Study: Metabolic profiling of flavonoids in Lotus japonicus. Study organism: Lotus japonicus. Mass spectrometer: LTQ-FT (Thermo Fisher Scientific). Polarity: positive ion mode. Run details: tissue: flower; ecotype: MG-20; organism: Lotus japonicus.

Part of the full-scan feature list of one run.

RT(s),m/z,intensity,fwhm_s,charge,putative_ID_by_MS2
2069,481.098,1.4e5,13,1,
2077,435.092,5.5e4,14,-,
2080,1151.285,1.1e5,8,1,
2080,587.138,9.1e4,13,1,
2080,933.267,5.4e4,18,1,
2083,565.155,9.4e5,16,1,
2083,282.578,7.3e4,11,2,
2085,1197.291,7.3e4,12,1,
2087,1238.341,8.6e4,17,1,
2087,613.167,7.1e4,19,-,
2090,1243.297,1.9e5,17,1,
2090,287.055,5.4e4,12,-,
2092,633.143,3.1e5,24,1,
2094,611.161,1.5e6,19,1,
2094,305.581,1.2e5,19,2,
2094,449.108,8.2e4,19,1,
2094,305.578,5.8e4,19,2,
2094,1219.435,4.5e4,21,1,
2106,741.224,5.3e5,16,1,C33H41O19+
2106,370.612,4.6e4,16,-,
2109,763.206,1.0e5,16,1,
2109,811.419,8.0e4,166,1,
2117,350.145,1.4e5,18,-,
2117,372.127,4.7e4,14,-,
2127,599.197,4.9e5,15,1,
2127,621.179,9.5e4,11,1,
2130,271.188,7.0e4,83,1,
2130,249.206,5.9e4,98,1,
2135,503.192,3.2e5,13,1,
2135,538.229,1.6e5,15,1,
2135,543.184,6.5e4,15,1,
2135,540.244,4.3e4,13,1,
2137,681.167,1.5e5,17,1,
2140,374.145,9.0e4,15,1,
2140,379.100,4.8e4,15,-,
2150,492.244,6.0e4,16,-,
2159,827.261,3.7e5,16,1,
2159,849.243,1.0e5,16,1,
2162,266.233,4.9e4,57,-,
2162,645.244,4.4e4,11,-,
2174,857.272,3.2e5,25,1,
2174,519.242,1.0e5,30,1,
2174,879.254,8.1e4,25,1,
2177,810.917,1.8e5,164,1,
2177,514.286,5.2e4,30,1,
2191,1103.388,5.5e4,10,1,
2193,495.114,3.5e6,12,1,C22H23O13+
2193,1011.202,6.3e5,10,1,
2193,247.557,3.4e5,9,2,
2193,517.096,2.3e5,16,1,
2193,247.555,1.5e5,15,2,
2193,761.140,1.4e5,10,-,
2193,333.061,6.8e4,15,-,
2193,505.602,5.3e4,10,-,
2193,989.219,5.3e4,10,-,
2195,803.169,6.5e4,9,-,
2197,495.106,3.1e5,18,-,
2202,725.229,4.5e5,13,1,
2202,433.113,3.6e5,16,1,
2202,376.038,1.8e5,121,-,
2202,871.287,1.1e5,11,1,
2202,380.032,5.9e4,259,1,
2204,579.171,7.4e6,18,1,
2204,289.586,7.7e5,16,2,
2204,289.583,3.5e5,16,2,
2204,580.164,2.2e5,18,-,
2204,1179.318,2.1e5,13,1,
2204,601.153,8.7e4,16,1,
2204,290.086,7.5e4,18,2,
2209,641.172,1.6e5,20,1,
2209,845.198,4.7e4,25,2,
2211,1095.260,1.6e5,14,1,
2213,803.169,5.1e4,14,2,
2216,1011.202,2.6e5,14,1,
2218,249.206,5.5e4,21,-,
2220,266.233,5.0e4,20,-,
2222,609.182,5.9e4,12,1,
2225,449.179,1.1e5,16,1,
2225,271.188,7.2e4,64,-,
2234,271.188,6.6e4,15,-,
2242,756.271,1.4e5,13,-,
2245,721.234,2.5e5,12,1,
2245,487.085,2.1e5,45,1,
2245,376.038,1.7e5,27,-,
2247,716.125,1.1e5,37,-,
2247,303.050,9.4e4,15,-,
2250,465.103,6.1e6,33,1,
2250,232.551,6.7e5,27,1,
2250,466.100,1.6e5,29,1,
2250,233.053,8.7e4,30,-,
2250,667.298,8.6e4,11,1,
2250,627.156,5.7e4,25,-,
2252,378.035,1.9e5,1257,1,
2252,376.038,1.8e5,18,-,
2252,1180.722,6.1e4,31,-,
2252,249.206,5.1e4,31,-,
2254,716.626,6.9e4,39,2,
2254,465.114,6.0e4,35,-,
2254,475.591,4.8e4,37,2,
2256,951.181,5.5e5,37,1,
2256,948.172,1.3e5,37,-,
2259,983.118,6.5e4,37,1,
2263,1181.224,4.7e4,37,-,
2265,303.050,8.6e4,27,1,
2267,266.233,4.4e4,34,-,
2270,1180.220,4.8e4,37,-,
2272,841.277,7.7e5,18,1,
2272,948.674,1.2e5,37,2,
2272,420.639,7.0e4,18,2,
2272,433.113,5.0e4,14,-,
2274,863.259,1.6e5,16,1,
2276,667.298,6.5e4,14,1,
2281,249.206,5.7e4,47,1,
2283,271.188,8.2e4,63,-,
2289,266.233,4.8e4,59,1,
2315,249.206,5.3e4,14,-,
2317,479.119,1.6e6,17,1,
2317,979.212,5.8e5,15,1,
2317,479.112,2.2e5,14,1,
2317,239.559,1.3e5,15,2,
2317,976.203,6.7e4,9,1,
2317,737.148,6.6e4,9,2,
2317,489.607,5.4e4,15,2,
2317,1087.392,4.7e4,15,1,
2319,501.101,2.1e5,20,1,
2322,635.255,5.2e4,16,1,
2326,667.298,7.1e5,14,1,
2326,333.649,5.8e4,14,2,
2329,689.280,2.4e5,14,1,
2331,589.192,6.5e5,15,1,
2331,376.038,1.6e5,55,-,
2331,580.098,8.2e4,15,2,
2331,559.181,7.3e4,18,1,
2331,879.130,5.4e4,18,1,
2331,294.596,5.2e4,13,2,
2334,624.229,4.7e5,15,1,
2334,629.185,3.0e5,15,1,
2334,266.233,5.2e4,22,-,
2339,1217.413,7.2e4,15,1,
2339,875.259,5.2e4,10,1,
2342,853.277,2.0e5,15,1,
2342,1270.539,4.9e4,17,-,
2344,490.229,8.4e4,17,1,
2344,473.202,4.7e4,12,-,
2346,495.184,4.5e4,19,-,
2348,465.103,1.6e6,16,1,
2348,951.181,4.2e5,16,1,
2348,232.552,1.3e5,16,2,
2348,466.100,5.1e4,16,1,
2353,487.085,1.6e5,18,1,
2355,667.298,4.0e5,14,1,
2355,689.280,1.0e5,12,1,
2355,879.130,7.7e4,14,1,
2355,249.206,5.3e4,34,-,
2358,580.098,4.8e4,12,2,
2362,965.196,6.8e4,10,1,
2365,266.233,4.3e4,28,-,
2367,479.119,1.1e6,14,1,
2367,979.212,2.9e5,9,1,
2367,501.101,1.6e5,14,1,
2367,479.112,1.4e5,14,1,
2367,239.559,8.2e4,9,2,
2369,249.206,6.2e4,28,-,
2374,949.202,1.3e5,12,1,
2374,746.308,5.8e4,12,1,
2376,449.108,1.9e6,16,1,C21H21O11+
2376,224.554,1.7e5,14,2,
2376,1057.382,4.5e4,19,1,
2379,919.191,4.5e5,16,1,
2379,471.090,1.9e5,19,1,
2379,692.132,8.7e4,16,2,
2379,916.182,6.2e4,11,2,
2379,951.128,4.3e4,11,1,
2381,271.188,6.4e4,79,-,
2383,520.233,1.1e5,40,-,
2386,449.100,1.2e5,21,1,
2393,997.312,5.4e4,28,1,
2400,649.268,1.5e5,16,1,
2400,644.313,1.5e5,16,1,
2400,388.160,1.3e5,9,1,
2400,393.116,5.8e4,19,-,
2403,435.092,2.6e6,18,1,
2403,891.159,4.9e5,20,1,
2403,217.546,2.3e5,18,2,
2403,217.545,9.3e4,26,2,
2403,436.090,8.5e4,11,1,
2403,888.151,8.5e4,16,2,
2403,671.109,4.6e4,18,2,
2403,534.248,4.5e4,37,1,
2405,891.133,5.4e4,20,1,
2407,445.580,4.3e4,20,2,
2409,376.038,1.7e5,98,-,
2412,457.074,1.2e5,26,1,
2412,235.181,4.7e4,75,-,
2414,479.119,1.7e5,23,1,
2418,1122.318,6.7e4,14,1,
2421,1100.336,1.5e5,14,1,
2421,905.176,5.7e4,12,1,
2423,249.206,6.0e4,70,-,
2425,471.090,1.9e5,21,1,
2425,366.176,5.6e4,14,1,
2428,449.108,1.4e6,16,1,
2428,919.191,3.0e5,16,1,
2428,224.554,1.2e5,14,2,
2428,271.188,7.0e4,30,-,
2428,224.553,5.4e4,16,2,
2428,692.132,5.2e4,12,2,
2428,916.182,4.4e4,12,2,
2432,811.419,9.1e4,729,-,
2435,449.101,1.0e5,12,-,
2445,479.119,1.2e5,16,1,
2445,665.282,5.6e4,16,1,
2456,471.090,9.9e4,41,1,
2456,1140.233,5.9e4,18,2,
2458,449.108,3.5e6,18,1,C21H21O11+
2458,919.191,2.3e5,21,1,
2458,951.128,5.2e4,18,1,
2460,224.554,3.3e5,16,2,
2460,303.050,1.9e5,21,1,
2460,916.183,1.5e5,18,2,
2460,224.553,1.4e5,16,2,
2460,595.166,1.3e5,14,1,
2460,249.206,6.4e4,30,-,
2465,692.132,1.3e5,21,2,
2472,271.188,8.1e4,101,1,
2479,1108.486,7.1e4,33,1,
2486,1140.656,4.9e4,166,1,
2486,266.233,4.7e4,85,-,
2494,667.298,6.5e4,14,1,
2494,249.206,5.9e4,64,-,
2496,376.038,1.5e5,40,-,
2519,899.360,4.5e4,19,1,
2522,1353.636,9.6e4,19,1,
2522,612.204,8.8e4,19,1,
2526,1139.653,7.4e4,166,-,
2541,419.098,5.4e5,17,1,
2541,859.170,1.9e5,17,1,
2541,441.079,8.5e4,19,-,
2555,667.298,1.1e5,14,1,
2555,271.188,8.6e4,28,-,
2555,266.233,5.0e4,21,-,
2558,380.032,5.0e4,371,-,
2562,1253.618,2.0e5,17,1,
2562,1275.600,5.1e4,17,1,
2567,441.246,6.3e4,15,-,
2584,249.206,5.7e4,80,-,
2584,235.180,4.6e4,45,1,
2588,376.038,1.7e5,161,1,
2588,804.387,7.1e4,15,1,
2588,787.361,6.5e4,15,-,
2588,809.343,4.9e4,23,1,
2607,463.124,1.1e5,19,1,
2607,331.080,9.6e4,11,-,
2611,515.116,8.9e4,15,-,
2614,1123.679,1.6e6,1129,-,
2614,562.342,1.1e5,749,-,
2614,459.223,8.5e4,15,1,
2618,482.260,2.4e5,18,1,
2618,487.215,2.4e5,18,1,
2618,447.223,1.1e5,18,1,
2618,285.169,6.6e4,15,-,
2618,465.233,4.9e4,18,-,
2622,301.071,9.6e4,18,-,
2622,1121.575,5.6e4,18,1,
2622,480.150,5.5e4,18,-,
2622,485.106,5.3e4,25,-,
2622,1135.555,5.2e4,14,1,
2626,271.188,8.3e4,78,-,
2632,266.233,5.7e4,90,-,
2647,665.283,4.8e4,15,1,
2655,1323.624,8.0e4,15,1,
2658,249.206,6.3e4,27,1,
2664,433.113,7.5e5,20,1,
2664,271.188,8.5e4,69,-,
2664,216.557,5.5e4,13,2,
2664,455.095,4.6e4,13,-,
2664,887.201,4.4e4,13,1,
2677,1261.586,1.5e6,19,1,
2677,631.296,4.9e5,19,2,
2677,1283.568,1.8e5,22,1,
2677,630.794,1.4e5,19,-,
2677,577.156,1.1e5,143,1,
2677,630.784,6.9e4,19,2,
2677,650.270,6.7e4,22,2,
2679,953.475,3.4e5,20,1,
2679,777.443,9.6e4,20,1,
2679,1099.533,9.6e4,16,1,
2679,1115.528,8.4e4,19,1,
2679,1262.088,7.7e4,16,1,
2679,791.422,5.6e4,16,1,
2685,376.038,1.5e5,19,-,
2685,1247.571,5.3e4,14,1,
2688,945.339,7.3e4,16,1,
2691,595.166,1.0e5,169,-,
2698,249.206,5.7e4,30,-,
2712,376.038,1.6e5,40,-,
2712,266.233,4.4e4,18,1,
2734,249.206,6.0e4,71,-,
2742,1251.603,1.7e5,22,1,
2742,1273.585,4.6e4,22,1,
2764,1245.593,8.6e4,30,1,
2768,897.283,6.0e4,19,1,
2768,266.233,5.2e4,71,-,
2772,525.328,7.2e4,15,-,
2790,271.188,8.3e4,98,-,
2790,1337.639,7.2e4,18,1,
2794,249.206,5.9e4,51,1,
2794,380.032,5.2e4,165,-,
2798,651.303,3.7e5,16,1,
2798,1102.700,2.2e5,1672,-,
2798,673.285,8.5e4,16,1,
2808,747.378,4.4e4,44,1,
2812,810.416,2.3e5,732,-,
2816,376.038,1.6e5,89,-,
2823,271.188,7.8e4,25,-,
2827,551.352,5.1e4,537,1,
2834,266.233,4.7e4,39,-,
2838,235.180,4.4e4,26,-,
2842,1126.689,1.0e5,748,-,
2856,680.313,5.0e4,18,1,
2856,235.180,4.5e4,22,-,
2860,380.032,5.1e4,182,-,
2867,271.188,7.9e4,82,1,
2867,663.270,5.4e4,15,1,
2867,266.233,5.3e4,63,-,
2871,805.292,5.1e4,19,1,
2879,1103.703,9.1e4,1646,-,
2879,235.180,4.4e4,34,-,
2897,1101.656,5.1e4,576,-,
2901,609.268,4.7e4,591,-,
2912,1118.724,1.3e5,534,-,
2916,271.188,8.0e4,26,1,
2927,249.206,6.2e4,108,1,
2931,266.233,5.0e4,41,-,
2939,810.917,2.0e5,732,-,
2939,235.180,4.8e4,41,1,
2953,1123.637,2.3e5,734,1,
2953,271.188,9.0e4,33,-,
2953,561.832,7.4e4,743,2,
2957,1124.682,1.0e6,1129,1,
2957,561.840,1.6e5,747,1,
2957,1119.727,8.2e4,532,-,
2957,577.156,5.0e4,30,1,
2957,235.181,4.5e4,55,-,
2961,973.501,1.2e5,15,1,
2961,249.206,5.8e4,37,-,
2965,633.293,8.5e4,29,1,
2976,376.038,1.6e5,175,-,
2976,249.206,5.9e4,29,-,
2976,266.233,4.8e4,33,1,
2987,614.275,6.6e4,18,1,
3021,607.265,9.3e4,54,1,
3073,609.280,3.4e5,76,1,
3073,814.987,2.1e5,164,1,
3073,818.981,1.3e5,132,1,
3079,812.989,8.2e4,182,1,
3083,1118.720,6.2e4,135,1,
3091,1101.694,5.8e5,122,1,
3091,810.413,3.1e5,200,-,
3091,550.849,5.6e4,75,2,
